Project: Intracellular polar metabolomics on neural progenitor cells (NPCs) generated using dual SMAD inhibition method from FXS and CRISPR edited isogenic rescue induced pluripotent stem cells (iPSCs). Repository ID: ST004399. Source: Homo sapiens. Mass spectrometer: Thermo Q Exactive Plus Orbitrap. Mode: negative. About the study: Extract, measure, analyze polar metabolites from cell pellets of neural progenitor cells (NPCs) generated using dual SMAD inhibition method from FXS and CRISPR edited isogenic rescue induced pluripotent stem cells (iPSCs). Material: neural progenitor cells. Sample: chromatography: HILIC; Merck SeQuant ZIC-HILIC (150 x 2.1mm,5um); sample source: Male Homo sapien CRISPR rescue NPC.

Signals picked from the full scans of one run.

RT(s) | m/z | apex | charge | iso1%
482 | 143.034 | 1.1e6 | 1 | 8
482 | 192.087 | 9.9e5 | - | -
482 | 112.050 | 9.9e5 | - | -
482 | 367.105 | 2.7e6 | - | -
483 | 88.039 | 1.4e7 | 1 | 4
483 | 113.023 | 3.5e6 | 1 | 6
483 | 101.023 | 2.3e6 | - | -
483 | 71.012 | 1.8e6 | - | -
485 | 94.979 | 2.8e7 | - | -
485 | 176.056 | 1.1e7 | 1 | 6
485 | 158.045 | 1.1e7 | 1 | 6
485 | 165.018 | 5.4e6 | - | -
485 | 129.018 | 1.6e6 | - | -
485 | 96.976 | 9.8e5 | - | -
486 | 87.007 | 2.5e6 | - | -
486 | 325.125 | 2.0e6 | 1 | 12
487 | 231.098 | 9.8e5 | 1 | 10
487 | 319.027 | 9.2e5 | 1 | 11
488 | 107.035 | 2.8e6 | - | -
488 | 346.056 | 1.0e6 | - | -
489 | 165.018 | 1.2e7 | - | -
489 | 142.998 | 2.3e6 | - | -
489 | 75.007 | 1.1e6 | - | -
490 | 145.061 | 9.0e7 | - | -
490 | 218.066 | 4.9e6 | 1 | 9
490 | 108.011 | 3.1e6 | 1 | 3
490 | 124.006 | 3.0e6 | - | -
492 | 76.969 | 7.8e6 | - | -
492 | 121.028 | 5.7e6 | 1 | 7
492 | 166.022 | 1.1e6 | 1 | 11
493 | 127.050 | 1.1e7 | 1 | 5
493 | 146.064 | 6.2e6 | 1 | 10
493 | 125.023 | 1.7e6 | - | -
494 | 253.002 | 1.4e6 | 1 | 7
495 | 175.024 | 1.5e8 | 1 | 7
495 | 115.002 | 8.1e6 | 1 | 5
495 | 662.103 | 5.3e6 | 1 | 26
495 | 87.007 | 4.7e6 | 1 | 4
495 | 121.040 | 3.0e6 | - | -
495 | 131.045 | 2.5e6 | - | -
